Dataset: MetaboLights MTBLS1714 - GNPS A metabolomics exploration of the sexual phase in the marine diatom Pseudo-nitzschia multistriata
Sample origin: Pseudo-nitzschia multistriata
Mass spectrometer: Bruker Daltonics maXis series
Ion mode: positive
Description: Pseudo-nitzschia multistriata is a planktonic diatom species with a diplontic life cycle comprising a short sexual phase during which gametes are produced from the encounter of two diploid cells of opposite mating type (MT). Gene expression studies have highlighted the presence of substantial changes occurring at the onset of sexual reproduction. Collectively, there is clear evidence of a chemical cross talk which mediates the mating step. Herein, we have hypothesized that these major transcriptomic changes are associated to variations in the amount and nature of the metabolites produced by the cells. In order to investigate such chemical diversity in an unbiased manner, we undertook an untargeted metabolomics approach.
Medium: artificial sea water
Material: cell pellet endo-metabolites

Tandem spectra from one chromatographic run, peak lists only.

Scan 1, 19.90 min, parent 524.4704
{"mz": [89.0643,133.0924,177.1201,213.2307,257.2578,283.1869,301.2855,451.3794,452.3826,524.4705], "intensity": [999,945,581,181,370,619,207,929,236,206]}

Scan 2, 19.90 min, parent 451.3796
{"mz": [71.0893,73.0684,85.1055,89.0641,99.1216,113.1381,133.0924,169.2034,177.1203,392.2459], "intensity": [149,61,167,999,80,77,597,87,148,74]}

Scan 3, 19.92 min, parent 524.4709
{"mz": [85.1054,89.0643,133.0924,177.1201,213.2307,257.2583,283.1866,301.2859,451.3795,452.3825], "intensity": [189,999,866,540,165,337,580,180,725,170]}

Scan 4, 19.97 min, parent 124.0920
{"mz": [79.0582,83.0649,106.0699,122.1022,124.0925], "intensity": [36,41,46,311,999]}

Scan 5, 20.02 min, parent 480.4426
{"mz": [71.0896,85.1057,89.0643,133.0925,169.2028,177.1203,239.1591,257.2591,407.3519,408.3553], "intensity": [144,156,953,922,120,364,750,221,999,254]}

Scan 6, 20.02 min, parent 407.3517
{"mz": [71.0896,73.0683,85.1053,89.0643,99.1214,133.0923,151.1026,169.2028,177.1204,239.1588], "intensity": [181,42,135,999,58,408,53,40,104,66]}

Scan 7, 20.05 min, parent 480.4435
{"mz": [71.0894,85.1058,89.0643,133.0923,177.1204,213.2307,239.1593,257.2584,407.3528,408.3556], "intensity": [144,137,999,885,356,137,735,204,795,262]}

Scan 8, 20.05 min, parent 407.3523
{"mz": [71.0893,85.1056,89.0644,99.1220,113.1384,133.0924,134.0959,177.1203,195.1320,239.1590], "intensity": [135,139,999,85,47,470,38,77,42,67]}

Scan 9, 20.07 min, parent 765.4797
{"mz": [91.0598,97.0335,105.0752,489.2646,517.2963,733.6332,765.4796], "intensity": [20,17,30,55,26,39,999]}

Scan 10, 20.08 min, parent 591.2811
{"mz": [368.3665,401.1907,415.2058,416.2122,429.2230,430.2292,443.2385,461.2129,531.2574,591.2808], "intensity": [55,49,91,49,114,73,54,64,61,999]}

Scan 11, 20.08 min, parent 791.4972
{"mz": [791.4954], "intensity": [999]}

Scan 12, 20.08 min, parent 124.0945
{"mz": [83.0650,122.1024,124.0931], "intensity": [48,351,999]}
